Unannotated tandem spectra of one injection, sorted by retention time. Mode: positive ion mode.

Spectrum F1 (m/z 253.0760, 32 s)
strong (>30%): 161.0295
medium (5-30%): 207.0714 216.9506 234.9610
weak (<5%): 69.0335 84.9598 133.0347 179.0400

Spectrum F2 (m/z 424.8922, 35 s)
strong (>30%): 112.8958 114.8931 180.9038 244.8706 260.8444 262.8413 288.8605 306.8705 328.8525
medium (5-30%): 82.9449 96.9219 164.9297 186.9113 202.8857 220.8962 246.8681 320.8007 346.8625

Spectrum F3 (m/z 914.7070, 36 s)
strong (>30%): 112.8957 114.8931
medium (5-30%): 96.9218
weak (<5%): 98.9189 116.8911 122.9245 232.8963 240.8388 276.8214 288.7677 304.7430 306.7355 318.8038 336.7747 352.7487 510.6526 549.9058 582.9806

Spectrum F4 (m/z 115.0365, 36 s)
strong (>30%): 115.0366
medium (5-30%): 58.0655
weak (<5%): 59.8896 84.0905 111.9939

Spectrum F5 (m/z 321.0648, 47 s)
strong (>30%): 228.9798 229.0181 246.9875
medium (5-30%): 164.9844 172.9523 199.0081 211.0081
weak (<5%): 84.0808 131.0015 149.0123 154.9819 172.9924 180.9976 190.9629 202.9879 203.9959 228.0222 247.0287

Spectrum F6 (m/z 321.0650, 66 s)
strong (>30%): 228.9770 229.0183 246.9794
medium (5-30%): 149.0123 154.9821 164.9849 184.0281 191.0233 199.0079 211.0081 228.0221
weak (<5%): 172.9521 172.9929 180.9987 202.0387 230.0200 246.0290 247.0284

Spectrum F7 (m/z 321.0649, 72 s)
strong (>30%): 228.9766 229.0183 246.9793
medium (5-30%): 164.9843 199.0080 211.0080
weak (<5%): 131.0018 149.0122 154.9816 172.9521 172.9924 173.1292 180.9986 191.0226 202.0385 209.0591 228.0227 247.0287

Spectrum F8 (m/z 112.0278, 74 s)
strong (>30%): 84.0150 93.0203
medium (5-30%): 56.9651 75.0097 90.0149
weak (<5%): 57.0338 62.0021 66.0047 71.0072 74.9753 75.0440 86.9753 99.0201 102.0255 103.0228 112.0283

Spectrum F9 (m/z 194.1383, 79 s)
strong (>30%): 148.0754 149.0123 153.0407 164.9843 165.9869 166.9848
medium (5-30%): 102.0549 109.9587 112.9911 131.0018 135.0439 148.9893 149.9922 150.9903 167.0228 177.0070
weak (<5%): 146.9193 153.9481

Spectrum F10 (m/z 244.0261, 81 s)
strong (>30%): 221.0106
medium (5-30%): 164.9846 198.1245 202.9998
weak (<5%): 84.0807 112.0506 116.9636 127.0865 146.9740 158.9810 180.1127 202.9707 210.9900 214.9403 218.9947 244.0271

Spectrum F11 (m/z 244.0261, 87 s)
strong (>30%): 221.0107
medium (5-30%): 164.9844 198.1266 203.0005
weak (<5%): 84.0809 112.0507 116.9634 128.0706 128.9636 146.9740 158.9810 188.9237 198.1093 202.9701 205.0157 214.9399 218.9954 244.0261

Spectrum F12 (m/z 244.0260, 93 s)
strong (>30%): 221.0106
medium (5-30%): 164.9845 202.9998
weak (<5%): 84.0808 116.9633 134.9740 146.9739 191.0004 198.1116 198.1245 202.9699 214.9401 244.0270

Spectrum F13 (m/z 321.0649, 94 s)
strong (>30%): 221.0105 229.0184
medium (5-30%): 164.9840 199.0079 203.0000 211.0079 228.9694 246.9785
weak (<5%): 59.9964 77.9695 100.0017 148.0968 149.0116 209.0593

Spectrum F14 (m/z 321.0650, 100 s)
strong (>30%): 229.0183 246.9790
medium (5-30%): 199.0080 211.0076 228.9760 239.0489 257.0598 303.0653
weak (<5%): 135.0234 148.0965 149.0122 154.9820 157.0620 164.9846 173.1283 201.0337 228.0221 275.0713

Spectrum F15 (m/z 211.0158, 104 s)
strong (>30%): 146.9738 169.9899
medium (5-30%): 111.9845 123.0232 135.0233 136.0265 153.0340 164.9845 174.0424 188.0002
weak (<5%): 88.9685 96.0809 113.0206 113.9637 124.0269 154.0375 175.0437 192.0658

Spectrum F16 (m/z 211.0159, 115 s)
strong (>30%): 146.9739 169.9899
medium (5-30%): 111.9844 121.0649 135.0231 136.0267 164.0706 164.9847 174.0423 188.0007
weak (<5%): 88.9684 113.9636 123.0238 137.0277 152.0708 153.0343 154.0373 200.0910

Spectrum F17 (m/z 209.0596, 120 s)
strong (>30%): 135.0231 173.0389 209.0599
medium (5-30%): 123.0232 133.0076 153.0338 161.0389 191.0493
weak (<5%): 84.9597 105.0127 117.0128 144.9783 147.0234 149.0393 158.0398 162.0912 163.0179 167.9948

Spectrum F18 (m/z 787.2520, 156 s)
strong (>30%): 445.2186 577.2609 639.2183 657.2276
weak (<5%): 182.1220 259.7863 328.1281 507.1773 528.3491

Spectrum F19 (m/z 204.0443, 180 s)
strong (>30%): 145.0076 163.0180 181.0286
medium (5-30%): 121.9578 144.1383 151.0182
weak (<5%): 81.0006 86.0964 97.0075 125.0026 133.0078 135.0233 139.9684 139.9820 146.1178 162.0309 186.0331 186.0915

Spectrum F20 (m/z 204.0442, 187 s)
strong (>30%): 145.0076 163.0180 181.0287
medium (5-30%): 121.9579 133.0077 151.0180
weak (<5%): 81.0004 97.0074 125.0024 139.9683 139.9820 158.1542 162.0303 186.0344 204.0452

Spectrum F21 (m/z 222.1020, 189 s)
strong (>30%): 199.0866
medium (5-30%): 139.9240 157.9346 181.0759 222.1040
weak (<5%): 134.0600 149.0123 176.0699 179.0705 204.0656

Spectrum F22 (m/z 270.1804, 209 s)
strong (>30%): 247.0261 252.1705
medium (5-30%): 165.0546 224.1762 270.1805
weak (<5%): 81.0698 105.0005 149.0121 166.0579 181.1336 182.1539 200.1643 228.9783 229.0175 246.9856 248.0286 265.0363

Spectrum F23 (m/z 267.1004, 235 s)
strong (>30%): 189.0547 189.0909 221.0962 249.0904 267.0996
medium (5-30%): 55.0182 107.0491 161.0962 177.0544 194.0406 207.0799 207.1004 225.0908 231.1013 249.1121
weak (<5%): 147.0440 159.1173 219.1375

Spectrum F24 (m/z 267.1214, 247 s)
strong (>30%): 149.0961 203.1065 221.1170 231.1014 267.1206
medium (5-30%): 55.0182 101.0233 107.0855 163.1117 165.0548 185.0960 189.0909 193.0496 207.1014 211.0600 249.1121
weak (<5%): 187.1115 205.1219

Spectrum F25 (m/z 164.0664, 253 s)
strong (>30%): 100.0243 118.0349
medium (5-30%): 82.0138 105.0335 115.0866 121.9579 123.0402 123.9547 149.0122
weak (<5%): 56.9651 101.0251 106.0367 131.0014 132.0493 136.0755 139.9821 141.0508 164.0693

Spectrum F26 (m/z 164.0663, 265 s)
strong (>30%): 100.0243
medium (5-30%): 82.0137 105.0334 115.0866 118.0348 121.9578 123.0402 123.9548 141.0510 149.0121
weak (<5%): 56.9651 101.0252 106.0370 116.0899 131.0015 132.0492 145.0075 164.0700

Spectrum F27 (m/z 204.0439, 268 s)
strong (>30%): 121.9579 145.0076 163.0178 181.0286
medium (5-30%): 133.0076 139.9684 151.0183
weak (<5%): 81.0005 97.0076 124.1123 125.0028 135.0229 139.9817 162.0315 186.0339 192.1162 204.0450

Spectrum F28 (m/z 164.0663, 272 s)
strong (>30%): 100.0243 118.0349
medium (5-30%): 82.0137 105.0335 115.0866 121.9578 123.0402 149.0122
weak (<5%): 56.9650 106.0367 116.0899 123.9547 131.0016 132.0494 136.0757 140.0300 141.0507 141.9653

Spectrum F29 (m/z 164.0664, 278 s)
strong (>30%): 100.0243 118.0349
medium (5-30%): 82.0138 105.0335 115.0867 121.9579 123.0402 123.9549 141.0508 149.0122
weak (<5%): 56.9652 106.0368 131.0019 132.0496 136.0757 140.0295 164.0698

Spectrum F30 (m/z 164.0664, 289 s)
strong (>30%): 100.0243 118.0349
medium (5-30%): 82.0138 105.0335 115.0866 121.9579 123.0402 141.0507 149.0122
weak (<5%): 56.9652 101.0253 106.0368 118.0864 123.9546 131.0017 132.0493 139.9684 140.0297

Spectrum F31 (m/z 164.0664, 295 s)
strong (>30%): 100.0243 118.0349
medium (5-30%): 82.0138 105.0335 115.0866 121.9577 123.0403 123.9548 141.0506 149.0121
weak (<5%): 56.9651 101.0254 106.0369 118.0865 131.0017 132.0496 140.0299

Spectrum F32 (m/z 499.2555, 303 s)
strong (>30%): 287.1162 305.1268
medium (5-30%): 269.1058 310.1317 328.1427 499.2525
weak (<5%): 92.0700 120.1488 253.9025 345.8917 416.3616 457.2950

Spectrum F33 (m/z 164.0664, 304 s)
strong (>30%): 100.0243 118.0349
medium (5-30%): 82.0137 105.0335 115.0865 121.9576 123.0402 141.0508 149.0120
weak (<5%): 80.9314 101.0252 106.0369 123.9548 131.0015 132.0495 140.0296 141.9657

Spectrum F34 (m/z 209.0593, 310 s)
strong (>30%): 84.9597 125.9863 135.0233 209.0600
medium (5-30%): 102.9703 123.0233 125.9537 133.0074 143.9969 153.0339 161.0389 173.0390 191.0495
weak (<5%): 117.9595 120.9811 144.9997 145.0095 167.0130

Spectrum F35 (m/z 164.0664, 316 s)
strong (>30%): 100.0243 118.0349
medium (5-30%): 82.0138 105.0334 115.0866 121.9579 123.0402 141.0507 149.0121
weak (<5%): 56.9652 101.0253 106.0368 116.0902 123.9547 131.0016 132.0493 139.9684 140.0298

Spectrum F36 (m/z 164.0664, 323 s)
strong (>30%): 100.0243 118.0349
medium (5-30%): 82.0138 105.0335 115.0866 121.9578 123.0402 123.9547 141.0509 149.0122
weak (<5%): 56.9651 101.0255 106.0368 107.0492 118.0862 131.0015 132.0494 135.0805

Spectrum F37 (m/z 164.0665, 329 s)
strong (>30%): 100.0243 118.0349
medium (5-30%): 82.0138 105.0334 115.0866 121.9579 123.0402 141.0508 149.0121
weak (<5%): 56.9651 106.0369 107.0492 116.0901 123.9548 131.0015 132.0491 135.0805 140.0301

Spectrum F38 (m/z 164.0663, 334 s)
strong (>30%): 100.0243 118.0349
medium (5-30%): 82.0138 105.0335 115.0866 121.9579 123.0403 141.0508 149.0121
weak (<5%): 56.9651 101.0255 106.0367 116.0901 123.9547 131.0015 132.0494 139.9683 140.0297

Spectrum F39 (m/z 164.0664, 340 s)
strong (>30%): 100.0243 118.0349
medium (5-30%): 82.0138 105.0335 115.0866 121.9579 123.0404 141.0508 149.0121
weak (<5%): 56.9652 101.0252 106.0368 116.0901 123.9548 131.0017 132.0493 139.9684 140.0299

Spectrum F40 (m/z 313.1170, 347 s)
strong (>30%): 199.0387 217.0495
medium (5-30%): 84.9596 235.0595 240.0647
weak (<5%): 67.0546 78.9707 81.0699 93.0699 95.0854 102.9707 109.1013 119.0856 121.1016 189.0546 277.2153 290.7619

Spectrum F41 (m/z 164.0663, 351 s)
strong (>30%): 100.0243 118.0350
medium (5-30%): 82.0138 105.0335 115.0867 121.9579 123.0402 149.0122
weak (<5%): 56.9651 101.0251 106.0370 123.9549 131.0018 132.0494 141.0510

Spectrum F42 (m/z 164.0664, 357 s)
strong (>30%): 100.0243 118.0349
medium (5-30%): 82.0138 105.0335 115.0866 121.9579 123.0402 141.0508 149.0122
weak (<5%): 56.9651 101.0252 106.0369 116.0899 123.9545 131.0014 132.0492

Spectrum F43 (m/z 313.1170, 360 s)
strong (>30%): 199.0388 217.0495 226.2527
medium (5-30%): 84.9598 235.0602 240.0652
weak (<5%): 102.9702 177.9226 189.0549 210.1205 218.9257 238.1166 258.0784 268.2625 272.2577 296.2944

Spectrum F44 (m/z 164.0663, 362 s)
strong (>30%): 100.0243 118.0349
medium (5-30%): 82.0138 105.0334 115.0866 121.9579 123.0401 141.0509 149.0121
weak (<5%): 56.9651 101.0250 106.0367 123.9546 131.0014 132.0493 140.0293

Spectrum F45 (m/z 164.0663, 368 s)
strong (>30%): 100.0243 118.0348
medium (5-30%): 82.0137 105.0334 115.0866 123.0402 141.0506 149.0120
weak (<5%): 56.9651 101.0251 121.9578 123.9548 131.0015 132.0494 140.0296

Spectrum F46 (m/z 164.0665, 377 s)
strong (>30%): 100.0243 118.0348
medium (5-30%): 82.0138 105.0334 115.0866 123.0402 141.0506 149.0123
weak (<5%): 101.0256 106.0368 121.9579 123.9547 131.0014 132.0495

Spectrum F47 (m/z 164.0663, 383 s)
strong (>30%): 100.0243 118.0349
medium (5-30%): 82.0137 105.0334 115.0866 121.9579 123.0402 141.0508 149.0119
weak (<5%): 123.9545 131.0014 132.0492

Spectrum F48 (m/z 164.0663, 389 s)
strong (>30%): 100.0243 118.0348
medium (5-30%): 82.0138 105.0335 115.0865 123.0401 141.0509 149.0121
weak (<5%): 56.9651 101.0253 106.0369 121.9578 123.9547 131.0017 132.0493

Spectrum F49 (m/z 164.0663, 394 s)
strong (>30%): 100.0243 118.0349
medium (5-30%): 82.0137 105.0333 115.0866 123.0402 141.0508 149.0120
weak (<5%): 56.9650 101.0250 106.0371 121.9578 123.9548 131.0016 132.0497 145.1008

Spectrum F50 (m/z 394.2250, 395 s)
strong (>30%): 227.0957 243.0904 245.1060 257.1066 353.1994 371.2101
medium (5-30%): 185.0490 250.1113 261.1006 266.1085 275.1157 311.1538 394.2230
weak (<5%): 203.0576

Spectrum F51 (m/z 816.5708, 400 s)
strong (>30%): 252.2683 270.2787 406.2710
medium (5-30%): 155.0105 350.2448 424.2815
weak (<5%): 81.0869 99.8534 142.0260 181.8871 198.0517 211.9836 253.2718 491.1039 641.7834 676.5917

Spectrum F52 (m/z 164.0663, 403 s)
strong (>30%): 100.0243 118.0349
medium (5-30%): 82.0138 105.0334 115.0865 123.0401 141.0507 149.0123
weak (<5%): 101.0251 121.9578 123.9548 131.0016 132.0493

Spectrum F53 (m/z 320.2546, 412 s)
strong (>30%): 320.2562
medium (5-30%): 80.9476 184.8884 192.9111 210.9213 215.9274
weak (<5%): 114.1490

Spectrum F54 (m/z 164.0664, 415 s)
strong (>30%): 100.0243 118.0349
medium (5-30%): 82.0137 105.0334 115.0866 123.0402 141.0507 149.0122
weak (<5%): 101.0254 121.9576 123.9547 131.0017 132.0494

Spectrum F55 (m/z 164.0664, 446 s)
strong (>30%): 100.0243 118.0349
medium (5-30%): 82.0138 105.0335 115.0866 123.0402 141.0507 149.0121
weak (<5%): 101.0253 106.0368 107.0855 118.0861 121.9578 131.0019 132.0493

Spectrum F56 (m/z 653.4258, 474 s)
strong (>30%): 189.0052 215.0575 271.0836 289.0943 373.1884
medium (5-30%): 185.0105 203.0215 243.0522 257.0667 284.0912 285.0985 297.0992 299.1151 312.1098 355.1530 371.1891 372.1897 395.2069

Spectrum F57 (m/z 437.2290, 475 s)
strong (>30%): 215.0574 271.0837 289.0944 373.1880
medium (5-30%): 185.0110 189.0059 203.0208 213.0415 243.0526 284.0915 285.0991 297.0996 298.1061 299.1146 312.1113 355.1773 396.2053 397.2010

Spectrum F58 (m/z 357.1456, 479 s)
strong (>30%): 113.0709 292.9145 357.1469
medium (5-30%): 78.8926 80.9481 99.0948 146.1524 251.8644 295.2572 304.9527 310.9000

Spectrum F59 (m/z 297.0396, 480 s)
strong (>30%): 113.0709 171.0215 187.0164 189.0321 215.0112 228.0196 233.0219
medium (5-30%): 201.0719 205.0270 212.0478 229.0274 230.0351 256.0380 274.0247
weak (<5%): 170.0245 228.0419 251.0351 256.2639

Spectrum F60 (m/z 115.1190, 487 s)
strong (>30%): 58.0654 87.0917
medium (5-30%): 56.0498

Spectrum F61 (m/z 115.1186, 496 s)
strong (>30%): 58.0654 87.0917
medium (5-30%): 56.0498

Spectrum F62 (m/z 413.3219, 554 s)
strong (>30%): 413.3235
medium (5-30%): 371.1621 372.1641
weak (<5%): 65.0577 191.2458 273.7311 291.9111 373.1610

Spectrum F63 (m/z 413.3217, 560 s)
strong (>30%): 413.3247
medium (5-30%): 371.1625 372.1657
weak (<5%): 90.9770 107.9677 145.1257 222.1592 237.1344 309.0348 373.1609 399.2462

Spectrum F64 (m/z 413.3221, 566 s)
strong (>30%): 413.3241
medium (5-30%): 371.1612 372.1665
weak (<5%): 55.0226 90.9767 348.0178 348.9845

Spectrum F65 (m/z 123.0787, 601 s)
strong (>30%): 82.0525
medium (5-30%): 81.0447
weak (<5%): 54.0342 95.0605 123.0788

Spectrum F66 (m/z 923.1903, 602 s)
strong (>30%): 467.1003 541.1206
medium (5-30%): 137.0004 211.0190 285.0379 359.0570 433.0756
weak (<5%): 103.0305 125.9022 188.7756 234.2231 744.9115

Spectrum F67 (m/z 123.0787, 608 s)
strong (>30%): 82.0525
medium (5-30%): 123.0788
weak (<5%): 54.0341 81.0447 83.0603 95.0605

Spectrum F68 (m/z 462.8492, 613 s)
strong (>30%): 90.9767 158.9639
medium (5-30%): 122.9246
weak (<5%): 202.0678 300.9377 400.2989

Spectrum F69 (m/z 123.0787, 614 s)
strong (>30%): 82.0525
medium (5-30%): 81.0448 123.0788
weak (<5%): 54.0341 83.0604 95.0603

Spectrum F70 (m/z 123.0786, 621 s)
strong (>30%): 82.0525
medium (5-30%): 123.0801
weak (<5%): 54.0342 81.0448 95.0603

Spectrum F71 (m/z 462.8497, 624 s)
strong (>30%): 90.9766 158.9642
medium (5-30%): 122.9248
weak (<5%): 76.9570 92.9379 166.1432

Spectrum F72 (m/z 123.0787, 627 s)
strong (>30%): 82.0526
medium (5-30%): 123.0799
weak (<5%): 54.0342 81.0447 83.0604 95.0605

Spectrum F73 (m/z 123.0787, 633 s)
strong (>30%): 82.0525
medium (5-30%): 81.0447 123.0788
weak (<5%): 54.0342 83.0604 95.0604

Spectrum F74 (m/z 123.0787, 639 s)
strong (>30%): 82.0526
weak (<5%): 81.0449 83.0606 95.0603 123.0790

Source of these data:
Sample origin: Pan troglodytes
Mass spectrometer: Q Exactive
Study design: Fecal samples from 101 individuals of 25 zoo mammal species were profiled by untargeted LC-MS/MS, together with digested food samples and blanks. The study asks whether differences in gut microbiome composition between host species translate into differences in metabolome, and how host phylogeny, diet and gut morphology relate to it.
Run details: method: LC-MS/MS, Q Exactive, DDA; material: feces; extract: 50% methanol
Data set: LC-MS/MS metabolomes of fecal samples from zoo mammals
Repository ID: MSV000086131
